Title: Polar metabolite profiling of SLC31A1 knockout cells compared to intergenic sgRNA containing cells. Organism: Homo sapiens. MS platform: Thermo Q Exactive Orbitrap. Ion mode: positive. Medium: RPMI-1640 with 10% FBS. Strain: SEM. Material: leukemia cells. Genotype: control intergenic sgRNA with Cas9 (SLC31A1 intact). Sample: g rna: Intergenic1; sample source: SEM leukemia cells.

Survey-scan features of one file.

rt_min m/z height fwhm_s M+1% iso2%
0.28 118.086 2.3e6 16 - -
0.41 171.113 3.9e6 13 - -
0.61 118.086 2.4e6 24 - -
0.65 124.087 6.8e6 5 7 -
0.79 171.113 3.9e6 9 - -
0.79 85.076 1.3e6 6 - -
1.02 237.196 1.3e6 77 - -
1.36 171.113 4.1e6 24 - -
1.48 140.082 1.9e6 6 - -
1.48 137.082 1.8e6 5 - -
1.52 790.559 3.8e6 13 45 57
1.52 904.589 3.2e6 9 54 -
1.52 84.508 1.8e6 3 - -
1.52 627.533 1.5e6 9 42 -
1.52 885.365 1.5e6 8 54 -
1.52 836.543 1.4e6 9 51 -
1.54 902.392 2.6e6 8 61 21
1.54 838.557 1.4e6 10 58 -
1.56 674.285 3.6e6 9 28 -
1.56 654.331 2.6e6 10 38 -
1.56 676.301 1.8e6 9 34 -
1.56 658.291 1.4e6 9 24 -
1.56 776.553 1.4e6 21 - -
1.56 781.555 1.3e6 16 - -
1.58 834.599 1.1e7 15 48 -
1.58 149.023 8.9e6 10 12 -
1.58 809.586 8.7e6 18 - -
1.58 806.567 8.5e6 15 - -
1.58 832.583 8.5e6 15 55 -
1.58 812.613 7.6e6 21 - -
1.58 124.087 4.5e6 5 - -
1.58 783.571 3.9e6 17 - -
1.58 820.619 2.0e6 17 - -
1.58 773.586 1.9e6 20 - -
1.58 792.588 1.9e6 17 - -
1.58 756.551 1.6e6 17 54 -
1.58 753.559 1.5e6 24 49 -
1.58 798.632 1.3e6 21 - -
1.58 190.050 1.2e6 8 - -
1.60 391.284 1.6e7 9 28 -
1.60 105.033 3.8e6 5 - -
1.60 837.616 2.6e6 17 - -
1.60 750.539 1.9e6 20 - -
1.60 371.315 1.9e6 9 23 -
1.60 84.620 1.6e6 22 - -
1.60 794.566 1.4e6 18 - -
1.62 338.341 4.6e6 11 27 -
1.62 768.587 2.4e6 18 51 -
1.62 766.571 1.3e6 18 63 -
1.62 81.394 1.3e6 17 - -
1.64 808.583 1.6e7 17 - -
1.64 782.567 8.2e6 17 - -
1.64 807.571 4.4e6 16 - -
1.64 772.582 4.3e6 18 - -
1.64 813.618 3.7e6 20 - -
1.64 730.537 3.2e6 17 51 -
1.64 399.250 2.4e6 15 - -
1.64 780.551 2.4e6 15 - -
1.64 744.589 2.3e6 21 46 -
1.64 87.623 1.6e6 8 - -
1.66 760.582 7.6e7 22 46 13
1.66 786.598 4.9e7 21 50 -
1.66 732.552 2.7e7 18 48 26
1.66 105.033 1.9e7 5 4 -
1.66 810.598 1.8e7 18 50 -
1.66 758.567 1.8e7 18 46 -
1.66 784.582 9.7e6 18 48 -
1.66 836.612 5.1e6 18 - -
1.66 794.603 4.0e6 17 53 -
1.66 814.629 4.0e6 23 53 28
1.66 796.618 3.9e6 20 48 -
1.66 84.508 3.6e6 20 - -
1.66 119.068 3.3e6 5 - -
1.66 77.038 2.8e6 5 - -
1.66 149.052 2.6e6 16 - -
1.66 87.399 2.4e6 21 - -
1.66 766.535 2.2e6 21 - -
1.66 838.627 2.2e6 18 - -
1.66 772.618 2.1e6 18 48 -
1.66 312.326 1.7e6 10 26 -
1.68 343.153 4.2e7 17 22 3
1.68 788.613 4.0e7 22 48 12
1.68 703.573 1.3e7 22 - -
1.68 746.568 7.5e6 22 47 14
1.68 746.604 5.3e6 23 47 -
1.68 184.073 4.8e6 22 10 -
1.68 768.550 4.8e6 23 48 -
1.68 774.597 4.3e6 18 52 -
1.68 744.552 3.1e6 22 54 -
1.68 752.556 3.0e6 25 - -
1.68 284.222 2.0e6 23 - -
1.68 704.522 1.8e6 14 47 -
1.68 718.536 1.7e6 20 51 -
1.68 800.614 1.7e6 17 45 -
1.68 720.586 1.5e6 21 27 -
1.68 862.624 1.4e6 23 60 -
1.68 770.602 1.3e6 18 48 -
1.69 163.075 1.6e8 19 11 -
1.69 393.285 3.0e7 16 22 3
1.69 376.259 2.1e7 15 20 3
1.69 360.180 1.5e7 17 22 3
1.69 706.536 5.4e6 20 45 -
1.69 718.572 3.3e6 20 49 -
1.69 303.231 2.6e6 21 24 -
1.69 724.526 1.9e6 20 - -
1.69 774.634 1.9e6 22 - -
1.69 778.571 1.2e6 22 - -
1.71 77.038 5.1e6 5 - -
1.71 701.555 1.7e6 16 47 -
1.73 704.577 5.6e6 23 32 5
1.73 813.681 1.8e6 31 51 -
1.73 149.050 1.7e6 16 - -
1.73 376.175 1.3e6 14 - -
1.73 387.192 1.2e6 14 34 -
1.75 118.065 5.9e7 19 - -
1.75 105.033 2.7e7 11 6 -
1.75 442.037 1.9e7 10 16 8
1.75 321.242 2.4e6 17 - -
1.75 406.999 1.6e6 10 - -
1.75 281.174 1.2e6 18 - -
1.75 378.968 1.2e6 10 - -
1.77 149.060 8.0e8 17 11 -
1.77 315.122 2.2e8 16 20 2
1.77 332.149 1.3e8 16 19 2
1.77 474.009 8.6e6 11 16 12
1.77 205.159 6.0e6 21 16 -
1.77 265.180 3.6e6 19 - -
1.77 470.068 2.6e6 17 23 -
1.77 524.371 1.7e6 19 29 -
1.77 446.992 1.2e6 10 - -
1.79 233.153 2.4e6 19 - -
1.79 279.159 1.3e6 28 - -
1.81 149.109 2.7e6 7 - -
1.81 319.226 1.7e6 14 24 -
1.83 149.065 6.7e6 13 10 -
1.83 311.185 5.5e6 9 22 -
1.83 106.037 1.8e6 10 - -
1.83 101.060 1.2e6 15 - -
1.83 149.070 1.2e6 11 - -
1.85 149.066 5.3e6 10 13 -
1.85 260.164 5.0e6 15 - -
1.85 149.068 2.5e6 8 - -
1.85 218.139 1.2e6 13 - -
1.87 239.128 9.3e6 11 16 -
1.87 207.174 2.6e6 22 15 -
1.87 149.013 1.9e6 13 - -
1.87 191.164 1.3e6 9 - -
1.87 315.195 1.3e6 23 - -
1.89 228.196 6.6e6 21 16 -
1.89 337.104 3.1e6 24 22 -
1.89 85.076 2.1e6 7 - -
1.94 211.096 1.3e7 8 11 -
1.94 264.078 8.1e6 9 15 30
1.94 251.185 1.8e6 9 - -
1.94 178.123 1.7e6 106 - -
1.96 378.987 2.0e6 12 17 -
1.96 317.211 1.2e6 17 - -
1.98 160.043 1.2e7 8 6 5
1.98 335.106 1.1e7 8 18 -
1.98 176.071 7.3e6 8 10 -
1.98 170.117 1.3e6 12 - -
1.98 356.014 1.3e6 9 - -
1.98 233.081 1.2e6 10 - -
2.02 250.063 1.7e6 8 15 29
2.08 180.175 1.5e6 8 14 -
2.08 343.295 1.3e6 14 22 -
2.10 226.180 2.2e7 9 14 -
2.10 244.191 8.4e6 9 13 -
2.10 198.185 1.6e6 9 - -
2.14 124.087 4.3e6 5 - -
2.14 135.102 2.9e6 7 - -
2.14 85.076 2.4e6 3 - -
2.14 252.069 2.1e6 7 13 -
2.15 459.067 1.5e7 10 24 8
2.15 236.047 1.4e6 8 14 30
2.19 212.164 3.3e6 7 11 -
2.19 283.175 1.2e6 8 - -
2.23 85.076 3.1e6 5 - -
2.23 427.095 1.6e6 7 28 -
2.23 174.149 1.5e6 7 - -
2.23 103.087 1.2e6 15 - -
2.25 192.159 2.3e7 7 9 -
2.25 222.032 5.2e6 6 10 33
2.25 239.149 4.5e6 5 12 7
2.25 239.139 4.4e6 121 13 -
2.25 445.052 3.0e6 6 24 -
2.25 302.196 2.3e6 5 14 -
2.29 171.113 5.8e6 24 - -
2.29 73.076 2.2e6 6 - -
2.31 112.087 1.9e6 7 - -
2.31 140.082 1.8e6 7 - -
2.31 137.082 1.6e6 7 - -
2.31 98.071 1.5e6 7 - -
2.31 101.071 1.3e6 10 - -
2.35 195.123 6.0e6 12 9 -
2.37 114.091 3.8e6 12 7 -
2.41 171.113 8.0e6 7 - -
2.41 167.082 3.8e6 6 - -
2.43 181.026 2.7e6 5 - -
2.44 239.066 3.9e6 15 11 3
